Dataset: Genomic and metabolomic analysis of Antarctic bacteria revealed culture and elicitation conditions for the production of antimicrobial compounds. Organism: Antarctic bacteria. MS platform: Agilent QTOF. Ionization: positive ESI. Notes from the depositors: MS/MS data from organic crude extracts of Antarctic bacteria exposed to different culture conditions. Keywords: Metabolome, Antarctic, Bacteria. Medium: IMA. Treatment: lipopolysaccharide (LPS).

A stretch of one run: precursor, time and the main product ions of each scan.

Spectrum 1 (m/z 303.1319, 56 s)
productMz = np.array([55.0392,61.0117,77.0169,81.0239,83.9338,86.9808,89.0169,91.0350,115.0255,116.0321,119.0017,127.0237,129.0219,134.0217,140.0137,141.0150,142.0235,153.0145,154.0258,155.0320,156.0338,167.0204,167.0364,168.0291,169.0328,178.0170,181.0307,182.0371,183.0361,187.9779,193.0270,195.0441,197.0211,205.0212,206.0304,207.0393])
intensity = np.array([66,110,147,54,76,60,139,78,999,96,48,89,54,48,250,78,74,75,191,105,77,215,142,195,93,121,111,53,33,43,111,127,34,226,113,92])

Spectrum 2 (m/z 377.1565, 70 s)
productMz = np.array([53.0315,54.0286,59.0040,65.0306,66.0220,67.0196,68.0403,81.0463,82.0401,90.0424,95.0476,105.0328,107.0136,108.0335,119.0457,120.0279,120.0393,121.0492,122.0212,135.0124,136.0098,136.0702,147.0463,149.0262,161.0093,161.0221,173.0456,174.0432,176.0367,188.0720,200.0290,201.0391,202.0451,216.0606,217.0639,226.0452])
intensity = np.array([212,119,97,99,86,140,89,122,160,99,122,153,119,88,116,195,247,155,96,171,99,192,185,289,102,101,178,138,111,112,227,999,243,954,208,157])

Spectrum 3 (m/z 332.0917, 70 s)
productMz = np.array([51.0154,53.0318,75.0125,77.0294,78.0318,89.0292,101.0282,102.0335,103.0427,104.0448,105.0231,127.0409,128.0347,129.0215,129.0413,130.0509,131.0532,151.0340,153.0387,154.0462,201.0440,202.0535,203.0613,204.0583,213.0519,228.0592,229.0570,230.0666,238.0311,240.0536,241.0588,256.0467,257.0561,258.0661])
intensity = np.array([12,12,13,201,21,23,32,39,282,24,14,24,39,15,23,999,60,16,41,12,29,75,23,12,35,74,40,36,12,87,91,64,43,13])

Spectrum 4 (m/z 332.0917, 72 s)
productMz = np.array([51.0191,77.0301,89.0266,101.0269,102.0339,103.0420,104.0460,105.0210,127.0394,128.0354,129.0403,130.0501,131.0559,132.0416,151.0370,152.0319,154.0464,200.1063,201.0427,202.0555,203.0542,205.0441,213.0446,214.0451,228.0524,229.0578,230.0670,238.0169,238.0383,239.0500,240.0545,241.0580,256.0480,257.0474,258.0576,269.0615])
intensity = np.array([36,388,24,71,15,378,51,18,33,129,32,999,146,23,26,42,66,21,17,74,33,25,39,20,183,48,34,15,20,17,141,69,52,18,17,22])

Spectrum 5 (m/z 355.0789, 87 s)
productMz = np.array([53.0261,55.0399,56.0433,65.0219,69.0168,70.0477,72.9176,79.0332,82.0169,83.0264,101.9197,102.0208,105.0258,112.0184,155.9946,161.9842,202.0278,254.9031,339.0897])
intensity = np.array([324,999,143,514,462,108,78,39,171,150,39,112,143,170,77,73,48,80,54])

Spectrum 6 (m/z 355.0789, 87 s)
productMz = np.array([54.9251,55.0392,56.0433,65.0214,69.0150,82.0181,83.0265,83.9645,91.0275,93.0054,120.9950,140.0119,141.0285,181.0136,182.0443,240.9016,254.9021])
intensity = np.array([114,999,69,296,541,125,251,51,120,77,47,211,196,160,83,191,176])

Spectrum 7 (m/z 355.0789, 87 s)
productMz = np.array([53.0245,55.0026,55.0391,56.0413,65.0219,69.0169,80.0010,83.0274,89.0147,105.0050,111.0170,112.0136,152.0215,158.0112,160.0214,178.0164,181.0414,185.0566,240.8872,278.0019,309.0569])
intensity = np.array([275,293,999,237,501,99,32,128,37,137,162,99,70,30,77,115,82,73,139,43,98])

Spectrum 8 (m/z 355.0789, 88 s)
productMz = np.array([53.0240,55.0412,65.0214,67.0362,71.0404,83.0290,91.0297,105.0037,115.0214,131.0183,132.9375,140.0151,141.0374,143.0354,148.9300,182.0310,194.0480,200.0081,218.0250,273.9882,281.9161])
intensity = np.array([585,999,422,58,72,983,119,165,322,168,176,97,160,110,97,127,59,146,20,60,50])

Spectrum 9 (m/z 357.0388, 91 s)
productMz = np.array([51.0090,70.0477,75.0025,77.0182,80.0284,86.9995,101.0097,106.0070,113.0070,125.0044,128.0255,137.0308,139.0220,140.0212,150.0045,151.0152,163.0072,173.9957,175.0092,181.0242,187.0059,188.0125,189.0181,190.0240,199.0000,200.0093,201.0155,202.0200,213.0087,214.0083,217.0059,218.0204,229.0017,230.0105,244.9926,309.0313])
intensity = np.array([21,18,28,126,19,30,47,18,90,49,29,44,20,26,38,72,65,29,74,20,55,339,999,193,61,639,173,28,21,25,51,19,62,42,18,20])

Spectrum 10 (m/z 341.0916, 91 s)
productMz = np.array([51.0103,77.0206,78.0225,78.9981,105.0080,114.0180,115.0267,127.0235,128.0182,130.0340,131.0376,139.0218,140.0158,141.0235,152.0166,153.0191,154.0281,155.0348,167.0246,168.0271,169.0336,170.0193,202.0300,213.0164,215.0277,238.0134,239.0116,240.0250,242.0157,255.0297,256.0328,257.0394,265.0110,266.0223,267.0230,272.0175])
intensity = np.array([128,870,74,113,153,95,475,263,274,77,63,65,230,68,135,75,999,378,60,208,101,57,53,51,51,54,72,83,67,444,303,169,87,216,154,50])

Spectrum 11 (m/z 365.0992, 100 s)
productMz = np.array([53.0338,56.0413,57.0271,65.0292,68.0406,77.0278,80.9332,84.0723,93.0216,103.0413,105.0227,115.0374,117.0265,118.0587,121.0129,122.0639,128.0432,132.0437,133.0091,140.0416,152.0441,153.0465,160.9452,164.0424,167.0382,171.0220,180.0597,184.9639,195.0533,195.9950,204.9424,206.0607,231.0602,265.0421,278.0675,319.0937])
intensity = np.array([185,298,211,732,190,466,216,157,501,570,182,189,139,232,345,330,234,209,152,515,999,431,265,323,178,231,272,140,210,319,173,164,311,141,303,179])

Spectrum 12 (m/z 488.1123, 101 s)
productMz = np.array([55.0533,78.0428,89.0369,127.0510,129.0564,130.0646,131.0706,143.0744,144.0744,153.0558,154.0661,161.1026,202.0730,228.0735,229.0839,230.0942,231.0946,240.0781,241.0870,242.0962,257.0816,260.0800,269.0805,270.0503,270.0862,272.0985,285.0778,286.0872,287.0897,297.0752,298.0901,339.1049,340.1144,367.0996,380.1101,396.1013])
intensity = np.array([128,114,137,126,163,145,93,999,90,170,398,107,141,91,142,871,133,129,311,219,230,94,204,92,361,84,84,145,139,109,132,145,87,176,81,81])

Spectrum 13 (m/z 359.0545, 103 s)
productMz = np.array([53.0382,65.0377,75.0207,77.0383,81.0285,89.0362,101.0363,102.0419,105.0319,109.0486,115.0545,116.0650,121.0264,129.0571,130.0527,137.0327,140.0553,143.0709,151.0516,169.0825,175.0547,176.0618,177.0667,189.0685,190.0819,191.0851,199.0493,200.0613,200.2358,201.0673,202.0751,203.0802,229.0650,230.0686,233.0543,344.9329])
intensity = np.array([35,39,39,222,24,32,67,30,45,24,54,24,18,25,29,46,21,26,51,26,80,22,52,71,21,21,23,999,22,372,170,57,135,43,29,25])

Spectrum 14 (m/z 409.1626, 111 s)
productMz = np.array([54.0282,58.0320,70.0591,73.0203,79.0123,81.0600,91.0452,93.0575,95.0023,99.0351,103.0409,107.0386,109.0271,111.0241,115.0384,120.0693,127.0435,130.0154,165.0377,169.0641,171.0067,196.9452,201.0445,205.0545,206.0642,228.0586,233.0567,235.1306,248.0571,292.0722,304.0702,319.0526])
intensity = np.array([299,999,173,117,312,192,187,238,44,886,668,209,644,188,265,159,115,106,239,122,182,44,194,240,304,447,239,348,360,187,65,230])

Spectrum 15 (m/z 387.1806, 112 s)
productMz = np.array([51.0162,55.0491,65.0312,66.0390,71.0508,75.0135,77.0293,78.0334,79.0446,80.0477,81.0216,82.0294,85.0191,91.0430,93.0573,103.0422,105.0575,106.0617,119.0377,120.0378,142.0674,145.0856,187.0320,189.0469,212.0341,218.0484,232.0450,241.0557,294.0460])
intensity = np.array([16,13,68,19,33,10,489,33,546,24,29,10,25,106,35,243,999,138,31,25,10,28,14,11,13,10,14,12,11])

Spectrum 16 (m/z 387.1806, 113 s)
productMz = np.array([51.0144,53.0330,65.0309,75.0158,77.0298,78.0323,79.0450,81.0256,91.0437,92.0482,101.0257,103.0427,104.0462,105.0580,106.0622,120.0364,142.0488,143.0359,156.0259,176.0390,188.0359,189.0377,200.0370,202.0453,216.0332,238.0436,240.0533,255.0644,267.2857,272.0155,327.1483,340.1391])
intensity = np.array([16,10,37,11,530,74,360,18,145,59,11,366,37,999,129,16,18,21,12,18,15,16,14,21,32,20,13,19,22,21,13,18])

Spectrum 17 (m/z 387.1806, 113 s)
productMz = np.array([51.0162,55.0468,65.0300,69.0247,77.0293,78.0330,79.0440,80.0485,81.0219,81.0622,91.0432,92.0450,93.0605,103.0411,104.0438,105.0185,105.0575,106.0603,115.0368,119.0363,123.0487,129.0232,141.0537,143.0392,152.0384,165.0477,183.0238,188.0375,189.0464,200.0311,204.0463,214.0515,226.0812,239.0486,243.0185,269.0650])
intensity = np.array([31,32,41,14,548,45,438,64,10,25,69,13,21,261,52,13,999,66,21,27,20,15,13,11,18,19,12,17,28,29,11,17,29,16,16,11])

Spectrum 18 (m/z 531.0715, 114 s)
productMz = np.array([77.0382,89.0356,104.0268,105.0328,201.0712,215.0853,225.0674,229.0638,253.0623,257.0605,285.0522,286.0556,289.0987,300.0908,301.1005,317.0919,328.0888,329.0966,330.0984,344.0858,345.0886,346.0880,353.0462,357.0901,359.1005,372.0735,373.0851,374.0868,384.0710,385.0821,386.0820,401.0760,402.0854,413.0751,429.0726,441.0720])
intensity = np.array([190,295,225,404,233,257,581,337,380,313,398,245,505,999,322,283,257,523,212,196,472,225,236,805,243,183,668,295,240,561,316,691,195,210,414,192])

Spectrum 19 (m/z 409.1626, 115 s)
productMz = np.array([51.9316,53.0317,57.0244,59.0440,65.0313,69.0624,71.0407,90.0218,105.0509,140.0376,153.0396,153.0901,157.0085,167.0366,190.0534,194.0545,197.0844,219.0669,226.0457,234.0458,240.0746,243.0679,257.0858,299.0481,300.2033,307.0959])
intensity = np.array([294,424,382,296,171,203,219,224,469,97,180,353,515,999,138,149,277,31,93,232,244,171,379,91,42,250])

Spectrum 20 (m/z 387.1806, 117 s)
productMz = np.array([51.0160,52.0242,55.0118,55.0474,65.0311,67.0445,77.0298,78.0360,79.0453,80.0480,91.0444,93.0577,103.0427,104.0445,105.0582,106.0623])
intensity = np.array([21,11,14,19,42,18,526,28,451,18,69,19,212,31,999,73])

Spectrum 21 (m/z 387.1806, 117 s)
productMz = np.array([50.0077,51.0173,55.0471,61.0193,65.0315,75.0129,77.0298,78.0332,79.0453,80.0478,91.0428,93.0607,94.0580,103.0422,104.0454,105.0583,106.0613])
intensity = np.array([14,70,16,11,30,13,499,75,473,48,55,47,22,172,21,999,120])

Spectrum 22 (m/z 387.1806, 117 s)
productMz = np.array([51.0167,53.0323,54.0355,55.0108,57.0256,65.0331,69.0261,77.0300,78.0316,79.0454,87.0335,91.0431,93.0618,94.0593,103.0420,104.0447,105.0583,106.0621,129.0576,261.0771])
intensity = np.array([33,36,12,12,18,16,28,762,40,560,13,138,21,16,209,18,999,61,17,24])

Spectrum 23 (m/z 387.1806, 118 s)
productMz = np.array([50.0088,51.0162,57.0242,65.0321,69.0248,77.0296,78.0340,79.0449,80.0469,81.0532,85.0165,91.0431,93.0597,94.0631,97.0167,103.0418,104.0489,105.0575,106.0606,115.0394,121.0471,129.0623,201.0403,276.0511])
intensity = np.array([32,31,13,22,11,817,23,503,49,16,23,80,22,28,13,150,19,999,103,10,17,14,13,16])

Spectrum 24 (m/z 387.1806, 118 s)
productMz = np.array([51.0160,53.0343,55.0473,74.9387,77.0297,78.0337,79.0453,80.0488,81.0239,91.0454,93.0586,102.0333,103.0426,104.0432,105.0587,106.0609,119.0363,121.0531,190.1817])
intensity = np.array([42,21,12,16,580,48,427,52,15,49,34,18,155,18,999,72,26,13,13])

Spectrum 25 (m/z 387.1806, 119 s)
productMz = np.array([51.0167,52.0190,55.0457,65.0318,77.0300,78.0318,79.0451,91.0423,91.0562,103.0428,104.0514,104.9383,105.0587,106.0594,182.0726,262.8069])
intensity = np.array([24,12,14,20,456,24,562,71,18,174,17,15,999,67,11,16])

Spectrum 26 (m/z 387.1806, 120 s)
productMz = np.array([51.0164,57.0270,65.0314,77.0304,78.0326,79.0454,80.0484,91.0441,92.0468,102.0363,103.0430,104.0476,105.0586,106.0616,107.0664,119.0377,122.0542,130.0504,275.0805,292.0625])
intensity = np.array([13,18,18,514,62,607,44,59,22,21,212,43,999,83,11,11,12,14,15,17])

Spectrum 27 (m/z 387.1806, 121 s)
productMz = np.array([51.0176,55.0454,57.0640,65.0309,77.0295,78.0337,79.0452,83.0394,85.0171,90.0350,91.0438,93.0583,103.0417,104.0466,105.0581,106.0610,119.0358,198.1053,213.0410])
intensity = np.array([53,12,11,36,457,19,588,10,10,13,36,13,225,28,999,119,11,20,15])

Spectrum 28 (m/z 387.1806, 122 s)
productMz = np.array([50.0069,51.0164,66.0333,67.0443,69.0249,77.0292,78.0329,79.0440,80.0471,91.0426,92.0447,103.0412,104.0432,105.0575,106.0602,283.2995])
intensity = np.array([37,26,13,20,23,517,61,450,28,17,11,154,54,999,95,13])

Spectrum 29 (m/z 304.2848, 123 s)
productMz = np.array([55.0472,56.0438,56.9587,57.0439,57.0630,58.0594,65.0303,69.0264,74.0495,77.0295,81.0226,86.0501,88.0653,89.0614,103.0403,181.0557,185.0555,210.0367])
intensity = np.array([277,999,81,142,891,69,189,330,495,414,352,124,836,242,131,167,26,134])

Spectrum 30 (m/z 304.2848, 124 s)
productMz = np.array([55.0465,56.0429,57.0464,57.0636,60.0367,70.0570,72.0740,74.0513,79.0450,88.0657,116.0430,118.0688,128.0930,160.1594,191.0482])
intensity = np.array([196,999,108,464,63,41,78,96,59,739,34,137,33,63,38])
